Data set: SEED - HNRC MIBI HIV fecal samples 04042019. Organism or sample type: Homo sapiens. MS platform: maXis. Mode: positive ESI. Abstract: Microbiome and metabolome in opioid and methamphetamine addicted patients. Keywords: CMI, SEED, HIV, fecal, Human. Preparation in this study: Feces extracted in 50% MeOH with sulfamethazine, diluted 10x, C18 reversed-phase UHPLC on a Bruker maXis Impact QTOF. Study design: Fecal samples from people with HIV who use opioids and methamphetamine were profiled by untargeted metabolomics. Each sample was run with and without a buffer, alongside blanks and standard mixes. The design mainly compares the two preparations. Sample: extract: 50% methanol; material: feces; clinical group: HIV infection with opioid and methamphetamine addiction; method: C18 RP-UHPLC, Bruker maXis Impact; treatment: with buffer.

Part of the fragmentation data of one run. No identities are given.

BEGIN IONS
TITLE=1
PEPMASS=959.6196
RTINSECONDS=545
955.6672 18
959.6202 999
END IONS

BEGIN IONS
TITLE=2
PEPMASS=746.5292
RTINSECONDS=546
254.2154 7
746.5300 999
END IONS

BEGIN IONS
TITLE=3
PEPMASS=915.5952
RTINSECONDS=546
117.0924 6
911.6323 8
915.5944 999
END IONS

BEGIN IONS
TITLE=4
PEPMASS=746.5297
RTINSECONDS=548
128.9579 25
429.2716 19
746.5283 999
END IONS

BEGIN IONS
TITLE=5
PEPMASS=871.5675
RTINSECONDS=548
133.0877 5
142.9404 6
277.2208 6
785.4909 8
786.4926 6
871.5672 999
END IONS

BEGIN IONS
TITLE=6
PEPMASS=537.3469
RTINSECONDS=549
184.8915 34
242.8505 24
282.2820 112
283.2842 21
299.3103 33
537.3491 999
END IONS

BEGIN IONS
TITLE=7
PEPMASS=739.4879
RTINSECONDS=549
164.9242 59
254.2097 13
281.0504 16
736.5419 61
737.5413 70
739.4857 999
END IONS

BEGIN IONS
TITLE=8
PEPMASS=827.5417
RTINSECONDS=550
566.5569 7
741.4796 6
742.4664 6
825.5814 7
827.5399 999
END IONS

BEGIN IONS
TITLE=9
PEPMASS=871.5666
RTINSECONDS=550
871.5629 999
END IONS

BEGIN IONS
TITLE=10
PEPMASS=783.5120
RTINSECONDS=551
133.0862 7
148.0056 8
184.0712 7
265.1524 8
465.3011 6
486.2680 6
783.5128 999
END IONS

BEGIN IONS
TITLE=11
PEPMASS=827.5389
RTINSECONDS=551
222.8811 24
566.5579 35
827.5392 999
END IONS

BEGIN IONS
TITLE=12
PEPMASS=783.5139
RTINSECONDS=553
133.0861 21
144.0794 13
184.0770 16
278.2248 13
515.3606 11
697.4435 32
698.4305 11
783.5120 999
END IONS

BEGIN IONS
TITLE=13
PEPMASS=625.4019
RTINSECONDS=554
393.9767 30
477.9960 52
540.0147 111
558.0235 36
622.0380 999
623.0393 238
625.4000 88
END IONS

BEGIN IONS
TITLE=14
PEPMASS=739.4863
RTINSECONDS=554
80.9492 9
164.9232 10
216.9237 9
375.2186 8
669.4169 9
736.5406 34
737.5479 33
739.4847 999
END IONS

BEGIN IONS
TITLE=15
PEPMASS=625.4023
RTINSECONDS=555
393.9762 35
477.9947 42
540.0146 129
558.0257 39
622.0374 999
623.0398 258
625.4014 88
END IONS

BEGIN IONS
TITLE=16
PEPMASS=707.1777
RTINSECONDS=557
223.0670 45
281.0562 41
355.0733 63
356.0756 35
357.0726 92
358.0735 29
360.0384 29
361.0319 28
431.0909 32
707.1785 999
END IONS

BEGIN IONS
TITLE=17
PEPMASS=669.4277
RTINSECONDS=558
147.0680 57
341.0221 129
342.0209 66
355.0741 85
355.2684 110
356.2740 58
357.2879 62
359.0366 109
429.0913 54
669.4297 999
END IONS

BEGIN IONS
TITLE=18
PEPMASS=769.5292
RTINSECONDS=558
80.9487 16
708.1751 45
709.1718 32
769.5315 999
END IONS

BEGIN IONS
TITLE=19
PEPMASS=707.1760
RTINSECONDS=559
133.0898 44
223.0689 39
269.0028 43
281.0547 45
343.0160 34
355.0756 55
356.0771 94
357.0720 73
428.2910 36
707.1803 999
END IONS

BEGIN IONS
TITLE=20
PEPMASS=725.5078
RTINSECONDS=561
80.9497 15
184.8932 17
224.8836 14
504.6815 18
722.5374 20
725.5056 999
END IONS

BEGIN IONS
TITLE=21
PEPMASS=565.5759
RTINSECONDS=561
281.2970 123
282.2825 999
283.2914 153
284.8171 59
299.3095 156
309.3301 175
310.3161 811
311.3185 252
327.3400 195
565.5721 73
END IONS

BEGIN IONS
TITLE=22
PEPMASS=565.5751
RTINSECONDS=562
281.2999 202
282.2835 999
283.2895 236
299.3092 172
300.3112 49
309.3302 173
310.3148 864
311.3203 183
327.3402 211
565.5713 74
END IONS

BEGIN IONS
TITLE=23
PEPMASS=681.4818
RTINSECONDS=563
262.2548 18
280.2667 33
298.2812 28
623.4139 16
625.3949 25
664.6268 36
665.6428 25
679.4644 17
679.5490 31
681.4807 999
END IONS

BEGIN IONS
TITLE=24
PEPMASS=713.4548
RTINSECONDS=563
242.8488 41
414.3054 70
415.3031 50
416.3230 75
428.2871 51
536.5120 73
554.5266 58
710.1804 54
711.4930 345
713.4555 999
END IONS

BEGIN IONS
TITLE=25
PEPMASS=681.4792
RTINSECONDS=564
242.8496 38
262.2552 41
280.2705 77
298.2764 92
643.4355 35
646.6187 30
664.6322 58
665.6451 42
679.5630 35
681.4777 999
END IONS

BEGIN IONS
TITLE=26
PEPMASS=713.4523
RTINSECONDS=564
161.1336 48
410.2663 37
414.3030 91
416.3151 35
536.5096 67
710.1854 33
711.1795 32
711.4907 101
713.4523 999
END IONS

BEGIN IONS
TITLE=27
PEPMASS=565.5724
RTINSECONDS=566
281.2975 149
282.2829 999
283.2874 222
299.3097 231
300.3111 89
309.3313 165
310.3144 810
311.3184 242
327.3393 212
328.3423 90
END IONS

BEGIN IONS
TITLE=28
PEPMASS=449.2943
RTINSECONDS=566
184.8913 108
199.0959 25
337.1686 48
449.2939 999
END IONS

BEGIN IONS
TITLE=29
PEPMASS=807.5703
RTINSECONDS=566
166.0943 10
227.2037 12
487.2947 10
804.5103 16
804.6153 11
805.4893 9
807.5676 999
END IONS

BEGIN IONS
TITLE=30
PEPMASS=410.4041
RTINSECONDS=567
210.2242 141
228.2349 999
229.2377 141
END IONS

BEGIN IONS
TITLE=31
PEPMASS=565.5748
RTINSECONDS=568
281.2983 237
282.2830 999
283.2853 236
299.3089 233
309.3321 219
310.3150 953
311.3165 213
327.3405 227
328.3450 78
565.5765 90
END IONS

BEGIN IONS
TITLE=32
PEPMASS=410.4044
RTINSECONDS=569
210.2251 138
211.2292 34
228.2348 999
229.2393 192
END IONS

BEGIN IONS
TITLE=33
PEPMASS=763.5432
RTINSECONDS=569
226.9536 15
227.2009 13
344.7737 14
587.5478 13
704.6140 18
705.6198 16
760.5705 15
763.5424 999
END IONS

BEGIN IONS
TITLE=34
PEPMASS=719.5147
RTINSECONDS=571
227.2024 5
228.2113 7
252.2729 5
264.2762 25
284.8180 6
414.3108 5
717.5138 5
719.5157 999
END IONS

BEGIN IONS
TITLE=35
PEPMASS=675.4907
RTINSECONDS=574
149.1342 8
184.8958 8
201.1668 9
215.1845 9
227.2017 9
243.2120 11
283.2683 14
357.2839 104
358.2879 34
675.4902 999
END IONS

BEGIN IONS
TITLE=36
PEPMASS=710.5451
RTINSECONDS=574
145.1029 226
227.1476 236
309.2616 960
310.2657 287
337.2579 885
338.2605 219
355.2664 999
412.2887 348
430.3015 398
431.3003 206
END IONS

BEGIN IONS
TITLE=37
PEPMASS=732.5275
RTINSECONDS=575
284.8181 25
337.2580 44
339.2748 55
412.2913 60
414.3054 99
452.2727 29
730.5284 49
732.5290 999
END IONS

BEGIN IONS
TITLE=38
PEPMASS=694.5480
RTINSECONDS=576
135.1176 84
158.0830 117
159.1195 69
201.1648 125
215.1845 64
229.2005 76
321.2624 138
339.2687 274
414.3043 999
415.3073 256
END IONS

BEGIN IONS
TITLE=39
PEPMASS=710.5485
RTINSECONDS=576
227.1437 282
245.1570 318
309.2639 618
310.2592 296
337.2578 693
355.2669 999
356.2695 270
430.3030 324
707.1895 675
708.1801 513
END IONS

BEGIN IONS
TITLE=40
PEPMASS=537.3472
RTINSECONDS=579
184.8930 24
242.8543 12
281.3007 14
282.2839 122
283.2852 26
299.3112 19
318.7961 11
425.2112 16
499.2907 24
537.3468 999
END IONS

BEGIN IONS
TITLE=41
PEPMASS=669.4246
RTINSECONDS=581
201.1633 21
354.0815 20
355.2658 25
414.3031 29
669.4289 999
END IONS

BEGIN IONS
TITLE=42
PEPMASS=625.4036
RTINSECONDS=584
455.9941 31
475.9997 39
477.9963 55
540.0115 132
558.0245 49
622.0357 999
623.0388 263
625.3994 171
END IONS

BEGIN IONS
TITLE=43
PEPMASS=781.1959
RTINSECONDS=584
223.0663 74
225.0672 71
285.0165 44
299.0586 43
355.0764 97
356.0741 78
357.0692 115
371.1011 44
373.1019 60
781.1958 999
END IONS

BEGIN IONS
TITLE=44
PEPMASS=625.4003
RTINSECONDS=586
477.9949 56
540.0120 113
558.0228 47
622.0360 999
623.0394 234
625.4001 167
END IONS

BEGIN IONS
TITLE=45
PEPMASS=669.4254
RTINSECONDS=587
175.1485 13
339.2703 14
414.3030 15
669.4266 999
END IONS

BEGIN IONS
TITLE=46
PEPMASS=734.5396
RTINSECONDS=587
184.8916 10
454.3035 22
476.2788 35
477.2805 9
659.5071 13
669.4230 9
732.5261 29
734.5417 999
END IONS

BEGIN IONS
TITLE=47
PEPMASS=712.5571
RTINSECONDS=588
158.0826 91
215.1828 110
229.1618 71
321.2608 125
339.2712 309
340.2775 79
414.3048 999
415.3083 360
454.2971 114
710.5427 161
END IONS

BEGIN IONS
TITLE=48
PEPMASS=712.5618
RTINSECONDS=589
158.0824 129
215.1817 136
229.1616 87
321.2616 172
339.2719 401
340.2756 127
414.3057 999
415.3086 308
454.3007 126
710.5394 121
END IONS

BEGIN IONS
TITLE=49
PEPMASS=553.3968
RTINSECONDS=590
263.2020 61
312.1774 32
313.1847 999
314.1886 171
315.1825 53
550.6356 129
551.6376 60
553.3953 464
END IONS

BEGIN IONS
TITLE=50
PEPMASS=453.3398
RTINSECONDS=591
90.9787 31
184.8930 53
187.0383 999
188.0409 160
205.0524 65
242.8521 34
450.2965 209
451.3010 84
453.3388 74
END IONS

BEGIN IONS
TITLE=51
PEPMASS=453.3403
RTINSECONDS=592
184.8947 69
187.0381 999
188.0421 231
205.0504 32
450.2973 231
451.3021 101
453.3354 140
END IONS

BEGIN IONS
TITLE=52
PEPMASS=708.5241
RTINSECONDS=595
216.9263 16
309.2610 79
337.2533 33
355.2654 48
356.2696 17
414.3005 14
430.3000 29
452.2778 22
634.5070 23
708.5254 999
END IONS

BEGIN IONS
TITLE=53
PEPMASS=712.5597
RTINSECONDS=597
245.1573 186
309.2617 999
310.2655 266
337.2554 540
355.2666 939
356.2679 291
412.2901 283
430.3001 521
709.5292 654
710.5326 206
END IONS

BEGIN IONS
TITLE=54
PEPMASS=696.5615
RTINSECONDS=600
201.1663 113
215.1824 133
243.2141 66
318.2073 108
321.2616 117
339.2732 278
340.2734 100
414.3047 999
415.3062 219
416.3095 78
END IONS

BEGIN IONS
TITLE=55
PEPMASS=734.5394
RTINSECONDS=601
216.9243 23
342.7746 35
436.2916 62
669.4194 38
718.5466 193
719.5507 62
732.5190 138
734.5399 999
END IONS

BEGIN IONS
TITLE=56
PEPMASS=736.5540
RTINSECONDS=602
226.9556 59
242.8482 54
419.2552 124
436.2897 70
677.5178 73
699.5036 86
718.5496 130
719.5421 54
734.5415 999
736.5532 817
END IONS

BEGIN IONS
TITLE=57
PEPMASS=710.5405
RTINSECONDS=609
121.1055 18
216.9266 26
414.3002 23
454.2936 50
455.3003 30
635.5114 48
707.1749 33
708.1711 35
708.4804 20
710.5406 999
END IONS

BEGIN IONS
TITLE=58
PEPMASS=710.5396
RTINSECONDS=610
177.1145 24
216.9252 65
258.8239 25
414.3071 29
454.2960 69
635.5004 38
692.5189 24
708.1741 35
708.4897 33
710.5396 999
END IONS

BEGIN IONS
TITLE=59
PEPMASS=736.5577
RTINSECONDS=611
80.9499 13
242.8508 12
454.3029 32
661.5220 24
662.5354 21
669.4276 20
733.5297 93
734.5219 28
736.5553 999
END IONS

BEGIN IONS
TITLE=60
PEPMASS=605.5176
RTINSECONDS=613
198.8622 46
323.2605 500
324.2657 63
603.4331 110
603.5071 98
605.5173 999
END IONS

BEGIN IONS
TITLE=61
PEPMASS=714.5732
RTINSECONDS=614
158.0835 102
215.1820 111
229.1621 94
321.2602 201
339.2720 379
340.2751 122
414.3052 999
415.3075 324
711.5454 558
712.5494 160
END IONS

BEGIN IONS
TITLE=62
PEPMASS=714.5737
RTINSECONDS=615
158.0840 123
201.1663 73
211.1527 77
215.1838 130
321.2600 154
339.2722 341
414.3050 999
415.3083 382
711.5473 447
712.5463 135
END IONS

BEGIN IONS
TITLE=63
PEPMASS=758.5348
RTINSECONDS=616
476.2873 172
477.2876 70
757.0147 49
758.5377 999
END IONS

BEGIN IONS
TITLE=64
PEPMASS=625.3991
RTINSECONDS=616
476.0008 32
477.9931 41
540.0114 134
558.0212 41
622.0355 999
623.0374 241
625.3979 331
END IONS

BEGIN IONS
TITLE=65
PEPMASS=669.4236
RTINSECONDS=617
216.9214 13
264.8552 12
629.3756 24
630.4670 11
667.5109 12
669.4246 999
END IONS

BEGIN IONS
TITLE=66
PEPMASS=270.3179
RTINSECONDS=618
186.2232 245
254.2497 90
270.3179 999
END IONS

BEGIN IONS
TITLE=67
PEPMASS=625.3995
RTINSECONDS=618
477.9936 40
540.0106 125
558.0211 40
622.0355 999
623.0366 233
625.3984 364
END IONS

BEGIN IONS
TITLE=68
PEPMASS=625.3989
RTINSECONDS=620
393.9741 32
477.9940 55
540.0124 134
558.0236 36
622.0354 999
623.0373 260
625.3995 408
END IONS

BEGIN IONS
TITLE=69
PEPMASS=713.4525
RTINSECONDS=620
216.9258 18
339.2686 16
414.3022 37
458.2658 83
710.1695 33
710.5359 20
711.1620 37
711.4771 32
711.5377 17
713.4519 999
END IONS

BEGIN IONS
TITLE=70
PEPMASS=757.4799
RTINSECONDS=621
216.9305 34
419.2595 21
699.4990 146
700.5051 61
754.4919 35
757.4796 999
END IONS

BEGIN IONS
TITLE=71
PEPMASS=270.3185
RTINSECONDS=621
100.0758 50
184.2088 42
186.2240 280
187.2264 75
254.2483 39
270.3177 999
END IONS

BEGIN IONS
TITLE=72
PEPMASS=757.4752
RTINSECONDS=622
216.9246 59
699.5015 66
757.4761 999
END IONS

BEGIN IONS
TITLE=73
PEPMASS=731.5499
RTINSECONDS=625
80.9506 42
165.0903 44
226.9521 26
282.2855 50
419.2576 134
675.5026 35
728.5551 29
729.6056 27
731.5529 999
END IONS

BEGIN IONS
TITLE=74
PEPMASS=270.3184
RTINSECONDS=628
186.2241 493
187.2264 32
254.2503 56
270.3180 999
END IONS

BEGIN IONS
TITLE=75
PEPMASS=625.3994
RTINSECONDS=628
455.9928 41
477.9950 65
540.0126 96
558.0257 40
622.0345 999
623.0371 247
625.3981 443
END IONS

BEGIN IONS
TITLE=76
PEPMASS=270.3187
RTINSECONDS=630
184.2068 115
186.2233 344
187.2237 44
270.3188 999
END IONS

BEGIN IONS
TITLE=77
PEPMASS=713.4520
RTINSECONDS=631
80.9488 16
158.9671 20
208.8955 18
216.9257 23
226.9541 23
355.2638 17
675.4988 23
713.4524 999
END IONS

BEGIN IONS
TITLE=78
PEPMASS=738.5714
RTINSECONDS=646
80.9476 42
226.9518 34
454.2959 55
663.5536 30
669.3951 25
669.4265 31
701.5189 66
735.5041 37
736.5193 24
738.5709 999
END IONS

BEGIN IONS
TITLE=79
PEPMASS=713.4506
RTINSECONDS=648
80.9502 30
216.9245 21
321.2588 36
339.2712 50
414.3057 119
653.5126 30
675.5013 128
676.5007 55
677.5075 23
713.4526 999
END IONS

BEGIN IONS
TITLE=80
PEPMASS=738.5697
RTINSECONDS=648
454.2945 79
669.4294 79
675.5007 165
676.5019 161
679.5325 125
680.5385 87
701.5181 595
702.5159 290
735.4482 76
738.5727 999
END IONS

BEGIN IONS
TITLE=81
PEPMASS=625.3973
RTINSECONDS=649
393.9753 49
475.9980 35
477.9969 31
540.0119 156
558.0187 46
622.0351 999
623.0381 242
625.3983 752
END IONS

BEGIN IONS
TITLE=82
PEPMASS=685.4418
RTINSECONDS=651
80.9490 7
685.4424 999
END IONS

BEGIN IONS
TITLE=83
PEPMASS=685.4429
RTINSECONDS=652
685.4431 999
END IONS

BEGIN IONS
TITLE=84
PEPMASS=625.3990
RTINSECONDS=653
393.9733 38
477.9931 47
540.0104 119
558.0213 53
622.0353 999
623.0383 206
625.3986 907
END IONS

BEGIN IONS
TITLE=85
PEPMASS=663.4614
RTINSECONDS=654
383.1501 61
439.2121 275
440.2142 89
495.2713 999
496.2754 403
551.3344 675
552.3375 189
607.3941 421
608.4045 106
663.4534 170
END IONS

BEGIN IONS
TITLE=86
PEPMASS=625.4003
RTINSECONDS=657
475.9956 35
477.9933 56
540.0119 106
541.0132 32
558.0242 44
622.0341 999
623.0374 256
625.3987 780
END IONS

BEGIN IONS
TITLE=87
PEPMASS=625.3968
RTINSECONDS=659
393.9773 41
415.9772 32
475.9986 41
477.9928 52
540.0102 155
558.0245 56
622.0343 999
623.0374 270
625.3970 918
END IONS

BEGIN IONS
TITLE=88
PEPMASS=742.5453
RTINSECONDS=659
216.9294 36
458.2624 35
460.2880 159
461.2913 110
742.5443 999
END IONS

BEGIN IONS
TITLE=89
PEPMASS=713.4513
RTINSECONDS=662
90.9734 19
216.9277 32
226.9555 30
460.2822 28
713.4500 999
END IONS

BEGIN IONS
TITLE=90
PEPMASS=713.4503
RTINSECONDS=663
158.9661 58
216.9223 35
226.9543 44
449.0863 22
642.5201 26
713.4512 999
END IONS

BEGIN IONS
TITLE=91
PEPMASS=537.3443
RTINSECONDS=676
90.9773 11
281.3001 26
282.2818 244
283.2844 38
284.2883 11
299.3079 68
300.3051 9
425.2057 10
537.3447 999
END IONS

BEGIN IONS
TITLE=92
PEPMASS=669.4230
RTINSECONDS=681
90.9784 21
216.9291 15
226.9530 29
609.4914 18
610.4890 17
666.6555 20
669.4236 999
END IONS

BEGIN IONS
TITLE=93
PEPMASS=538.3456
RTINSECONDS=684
281.2980 150
282.2817 999
283.2854 231
284.2892 34
299.3087 247
300.3138 45
538.3455 479
END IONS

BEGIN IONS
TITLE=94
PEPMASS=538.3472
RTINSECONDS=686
281.2977 199
282.2812 999
283.2834 190
299.3072 174
300.3112 62
538.3465 549
END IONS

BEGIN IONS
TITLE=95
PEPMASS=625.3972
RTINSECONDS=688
393.9732 26
455.9914 29
477.9914 37
540.0076 112
558.0222 33
622.0324 772
623.0358 198
625.3962 999
END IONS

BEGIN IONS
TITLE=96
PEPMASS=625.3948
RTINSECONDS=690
413.9774 31
477.9940 47
540.0061 118
622.0325 999
623.0363 244
625.3962 986
END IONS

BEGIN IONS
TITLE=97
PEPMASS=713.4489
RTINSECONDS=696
158.9653 27
165.0909 23
216.9218 19
226.9520 44
643.5299 52
711.8699 19
713.4489 999
END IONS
